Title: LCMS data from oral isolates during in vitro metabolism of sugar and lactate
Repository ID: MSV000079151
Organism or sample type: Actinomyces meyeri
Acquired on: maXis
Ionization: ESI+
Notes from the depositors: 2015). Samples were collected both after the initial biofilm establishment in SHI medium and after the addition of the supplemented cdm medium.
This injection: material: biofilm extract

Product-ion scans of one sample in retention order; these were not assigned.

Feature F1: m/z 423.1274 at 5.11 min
• 117.074=100
• 130.064=796
• 131.072=114
• 172.075=163
• 175.069=111
• 209.126=102
• 232.025=129
• 233.110=103
• 234.049=1000
• 235.052=169
• 237.107=153
• 250.032=290
• 252.056=119
• 268.050=157
• 292.068=103
• 313.205=108
• 335.117=108
• 405.120=193
• 407.351=100
• 421.104=146
• 421.199=143
• 423.131=265

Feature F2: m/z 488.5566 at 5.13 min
• 145.014=94
• 212.069=94
• 233.064=91
• 234.048=91
• 246.040=105
• 262.118=97
• 271.086=105
• 291.130=97
• 299.138=111
• 321.120=154
• 360.236=96
• 373.970=97
• 397.986=122
• 442.192=91
• 450.069=104
• 453.856=113
• 454.815=102
• 454.914=178
• 485.255=96
• 486.544=169
• 486.881=245
• 488.555=1000

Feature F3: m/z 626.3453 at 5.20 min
• 203.989=48
• 214.047=52
• 293.918=52
• 317.138=52
• 377.918=65
• 415.059=48
• 455.977=57
• 477.000=52
• 478.863=54
• 494.002=71
• 526.071=55
• 535.033=57
• 540.012=74
• 541.001=107
• 541.996=52
• 542.488=52
• 622.017=159
• 623.029=1000
• 623.135=57
• 623.835=61
• 624.032=662
• 626.350=210

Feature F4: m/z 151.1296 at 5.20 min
• 95.071=54
• 106.065=45
• 107.083=50
• 108.080=87
• 110.982=41
• 117.077=46
• 119.075=64
• 120.081=160
• 121.030=37
• 132.003=86
• 133.085=47
• 134.096=359
• 135.103=1000
• 136.107=123
• 136.177=24
• 146.997=43
• 148.116=42
• 151.130=217

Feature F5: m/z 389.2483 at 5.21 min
• 144.078=132
• 149.020=233
• 150.029=126
• 173.050=130
• 175.056=183
• 177.134=141
• 186.967=132
• 192.000=147
• 194.934=122
• 223.975=151
• 243.120=134
• 252.165=164
• 263.066=126
• 264.942=130
• 304.063=145
• 317.950=128
• 327.099=132
• 333.945=147
• 340.395=145
• 342.145=120
• 364.908=137
• 389.250=1000

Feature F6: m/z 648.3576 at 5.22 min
• 133.085=64
• 265.055=69
• 274.142=81
• 276.146=91
• 312.097=66
• 345.129=68
• 351.093=75
• 351.697=81
• 376.109=78
• 415.943=64
• 488.949=62
• 549.967=64
• 597.635=62
• 632.537=69
• 645.012=144
• 645.148=68
• 645.337=139
• 645.383=68
• 645.870=142
• 646.017=99
• 646.376=72
• 648.360=1000

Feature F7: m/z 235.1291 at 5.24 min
• 107.969=71
• 113.099=109
• 114.926=86
• 121.070=92
• 130.066=116
• 131.067=114
• 147.048=109
• 159.988=83
• 160.994=94
• 161.128=92
• 167.076=102
• 168.083=132
• 190.151=83
• 191.145=83
• 193.997=102
• 194.070=105
• 196.897=75
• 210.955=94
• 221.152=94
• 222.073=102
• 233.103=76
• 235.129=1000

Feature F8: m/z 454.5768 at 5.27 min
• 120.045=224
• 181.098=185
• 188.103=353
• 207.108=241
• 266.099=199
• 269.045=203
• 278.101=203
• 320.909=213
• 328.663=210
• 342.244=196
• 343.103=185
• 371.166=203
• 379.021=262
• 388.032=196
• 396.431=185
• 403.931=252
• 407.961=301
• 421.012=231
• 432.478=189
• 447.922=224
• 452.182=189
• 452.901=1000

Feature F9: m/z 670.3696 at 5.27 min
• 166.089=80
• 298.174=56
• 316.135=62
• 338.939=69
• 361.040=57
• 377.115=82
• 387.131=56
• 447.190=73
• 503.262=54
• 509.052=57
• 532.903=69
• 541.825=54
• 555.516=60
• 601.230=72
• 612.339=57
• 622.030=90
• 626.849=63
• 640.984=55
• 641.604=66
• 667.890=59
• 668.389=145
• 670.374=1000

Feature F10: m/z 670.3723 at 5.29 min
• 145.085=119
• 177.110=114
• 269.104=126
• 299.189=114
• 331.183=121
• 353.061=144
• 392.108=148
• 415.188=121
• 430.047=110
• 466.449=123
• 482.069=123
• 486.176=110
• 540.002=123
• 593.821=112
• 606.503=151
• 613.137=128
• 622.013=205
• 625.280=114
• 640.989=128
• 641.503=119
• 667.879=114
• 670.372=1000

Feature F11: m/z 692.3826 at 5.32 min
• 107.969=144
• 131.067=105
• 275.125=99
• 347.155=112
• 361.275=98
• 391.178=99
• 413.872=114
• 445.899=112
• 460.545=110
• 486.462=98
• 545.245=122
• 569.564=99
• 572.498=112
• 609.123=98
• 642.522=99
• 667.000=116
• 668.999=136
• 669.655=98
• 681.397=99
• 689.908=280
• 690.294=107
• 692.387=1000

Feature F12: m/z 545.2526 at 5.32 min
• 139.051=527
• 196.083=598
• 231.024=589
• 233.076=616
• 277.099=536
• 302.102=572
• 307.986=536
• 425.118=562
• 441.179=616
• 454.522=536
• 460.755=545
• 469.985=562
• 490.019=518
• 501.928=607
• 505.784=678
• 513.226=804
• 513.280=598
• 513.612=625
• 513.944=937
• 517.103=625
• 529.559=598
• 545.250=1000

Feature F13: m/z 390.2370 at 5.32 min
• 122.097=525
• 144.987=583
• 149.026=983
• 154.028=625
• 180.095=508
• 188.141=1000
• 201.061=600
• 233.985=650
• 238.958=517
• 241.092=525
• 246.305=558
• 250.930=733
• 279.091=558
• 291.943=550
• 306.995=550
• 315.213=600
• 324.287=717
• 331.984=700
• 348.998=842
• 356.017=517
• 388.153=608
• 390.233=600

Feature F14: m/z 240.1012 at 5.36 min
• 96.089=118
• 101.946=120
• 105.072=192
• 109.105=101
• 113.061=135
• 123.077=101
• 145.103=123
• 146.891=123
• 154.157=139
• 160.949=108
• 169.891=120
• 185.024=178
• 189.128=103
• 191.071=156
• 196.900=108
• 197.015=127
• 201.917=130
• 210.074=118
• 226.086=106
• 229.929=91
• 238.168=118
• 240.103=1000

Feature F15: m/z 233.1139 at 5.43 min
• 122.033=83
• 124.068=66
• 131.001=81
• 131.029=87
• 137.133=70
• 140.040=81
• 147.048=73
• 148.082=83
• 151.054=69
• 170.109=65
• 176.018=85
• 182.039=76
• 190.120=81
• 190.936=73
• 193.995=87
• 197.034=69
• 202.038=69
• 213.169=76
• 216.076=90
• 221.113=86
• 231.105=82
• 233.115=1000

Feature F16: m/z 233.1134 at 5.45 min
• 101.948=82
• 129.036=67
• 131.009=68
• 132.081=73
• 147.014=85
• 157.104=92
• 162.059=79
• 166.981=92
• 168.148=65
• 172.956=72
• 184.986=79
• 188.027=73
• 188.071=65
• 208.994=90
• 209.953=77
• 212.951=77
• 213.105=64
• 213.165=112
• 221.054=99
• 230.059=78
• 231.044=64
• 233.115=1000

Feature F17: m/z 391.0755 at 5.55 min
• 149.024=206
• 166.984=339
• 199.979=197
• 210.966=164
• 234.058=161
• 247.930=251
• 248.068=276
• 249.054=150
• 255.069=267
• 261.049=148
• 262.060=152
• 263.069=161
• 269.073=155
• 275.089=155
• 279.080=148
• 300.975=175
• 332.002=170
• 339.991=197
• 348.997=350
• 358.008=213
• 369.015=159
• 391.072=1000

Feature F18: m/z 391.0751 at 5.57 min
• 149.024=307
• 165.134=132
• 165.978=290
• 166.984=361
• 167.991=245
• 241.060=436
• 247.055=134
• 248.068=316
• 249.073=278
• 255.071=236
• 256.080=171
• 257.072=125
• 261.056=136
• 278.079=201
• 290.177=131
• 310.152=134
• 327.046=132
• 332.060=205
• 336.854=131
• 339.003=138
• 348.005=140
• 391.077=1000

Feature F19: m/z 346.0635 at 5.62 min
• 122.099=109
• 152.064=126
• 157.100=177
• 158.098=93
• 176.129=120
• 179.126=107
• 184.075=142
• 186.953=118
• 191.096=159
• 196.967=109
• 230.080=115
• 241.042=115
• 259.043=113
• 265.937=97
• 267.123=93
• 274.957=103
• 289.085=101
• 291.198=107
• 293.103=115
• 305.119=103
• 324.312=122
• 346.067=1000

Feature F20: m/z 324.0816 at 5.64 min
• 154.043=52
• 155.070=59
• 157.096=1000
• 158.102=197
• 188.071=44
• 190.000=54
• 193.083=75
• 194.011=68
• 207.056=45
• 224.897=49
• 237.014=277
• 238.019=58
• 252.939=45
• 265.058=53
• 266.116=62
• 281.199=46
• 285.003=75
• 303.285=45
• 317.106=96
• 322.098=50
• 322.205=49
• 324.084=159

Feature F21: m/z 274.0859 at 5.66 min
• 151.005=103
• 158.101=83
• 158.961=108
• 175.045=87
• 176.042=117
• 180.985=107
• 184.940=82
• 191.980=82
• 195.109=130
• 201.151=101
• 203.064=83
• 206.999=87
• 211.180=94
• 226.155=80
• 231.105=107
• 232.930=96
• 233.073=126
• 249.064=92
• 253.085=128
• 271.919=114
• 272.129=117
• 274.085=1000

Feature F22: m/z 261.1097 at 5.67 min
• 100.990=87
• 101.950=105
• 120.075=97
• 133.103=119
• 148.936=108
• 159.088=84
• 165.006=103
• 168.001=82
• 169.943=82
• 171.092=97
• 173.011=93
• 188.079=108
• 197.966=187
• 205.113=92
• 218.973=92
• 229.121=111
• 237.929=98
• 237.999=101
• 247.083=100
• 248.136=98
• 259.131=87
• 261.110=1000

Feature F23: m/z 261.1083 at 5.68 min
• 97.063=105
• 154.073=103
• 158.093=91
• 159.098=85
• 160.931=83
• 163.148=86
• 165.091=107
• 173.066=100
• 175.111=90
• 177.050=83
• 187.038=118
• 187.133=127
• 189.022=103
• 190.159=90
• 197.124=108
• 197.971=98
• 200.091=112
• 205.039=105
• 209.109=100
• 237.972=108
• 240.048=95
• 261.109=1000

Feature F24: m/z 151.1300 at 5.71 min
• 93.070=44
• 103.052=52
• 105.054=70
• 106.066=41
• 107.072=57
• 110.009=96
• 110.975=130
• 111.948=51
• 118.069=66
• 120.081=300
• 121.083=101
• 122.099=116
• 123.075=35
• 128.989=63
• 132.004=72
• 133.087=40
• 134.096=578
• 135.104=1000
• 136.102=80
• 149.119=71
• 151.130=312

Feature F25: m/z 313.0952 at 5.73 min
• 113.099=116
• 155.903=108
• 169.982=99
• 172.969=101
• 183.069=96
• 218.040=96
• 226.015=103
• 229.106=96
• 235.980=107
• 237.104=101
• 239.057=99
• 246.080=108
• 256.902=125
• 260.937=108
• 270.223=143
• 273.033=96
• 286.025=118
• 291.063=143
• 295.110=96
• 311.099=96
• 311.189=99
• 313.095=1000

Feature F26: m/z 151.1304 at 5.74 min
• 92.055=44
• 107.075=58
• 109.063=45
• 115.052=38
• 120.080=94
• 121.068=20
• 121.088=61
• 123.062=41
• 128.989=54
• 129.011=60
• 132.006=43
• 133.082=47
• 134.097=373
• 135.104=1000
• 136.106=104
• 145.978=20
• 151.130=377

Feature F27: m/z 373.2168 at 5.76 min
• 174.966=178
• 212.104=132
• 229.917=130
• 269.934=126
• 278.971=144
• 289.980=126
• 297.992=146
• 303.681=138
• 313.940=132
• 315.994=148
• 319.994=172
• 332.017=138
• 338.876=124
• 340.006=168
• 348.008=138
• 349.006=150
• 350.102=126
• 351.428=126
• 355.204=138
• 358.025=274
• 371.182=154
• 373.220=1000

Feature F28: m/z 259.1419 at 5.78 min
• 89.064=180
• 103.052=271
• 135.092=296
• 143.057=188
• 158.060=644
• 158.920=182
• 162.945=174
• 167.988=160
• 168.993=188
• 170.055=182
• 182.948=160
• 186.089=260
• 200.066=171
• 204.099=287
• 205.100=265
• 206.112=171
• 214.091=149
• 215.050=232
• 229.215=152
• 246.111=160
• 257.239=163
• 259.141=1000

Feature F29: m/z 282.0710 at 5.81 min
• 115.087=1000
• 116.089=40
• 120.903=39
• 141.027=32
• 160.031=37
• 161.030=37
• 165.978=187
• 167.995=82
• 170.081=33
• 177.158=34
• 181.988=34
• 194.008=116
• 195.014=46
• 196.009=52
• 203.177=41
• 236.984=34
• 237.015=377
• 238.016=59
• 239.015=40
• 240.024=40
• 265.214=36
• 282.070=106

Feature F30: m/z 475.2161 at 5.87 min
• 146.091=196
• 161.065=151
• 178.964=167
• 181.028=146
• 226.053=149
• 243.086=634
• 249.146=159
• 251.072=175
• 259.136=167
• 259.922=167
• 261.110=382
• 295.196=151
• 327.164=154
• 333.963=172
• 341.056=151
• 359.136=231
• 377.139=284
• 378.143=146
• 391.096=172
• 444.983=188
• 458.210=186
• 475.218=1000
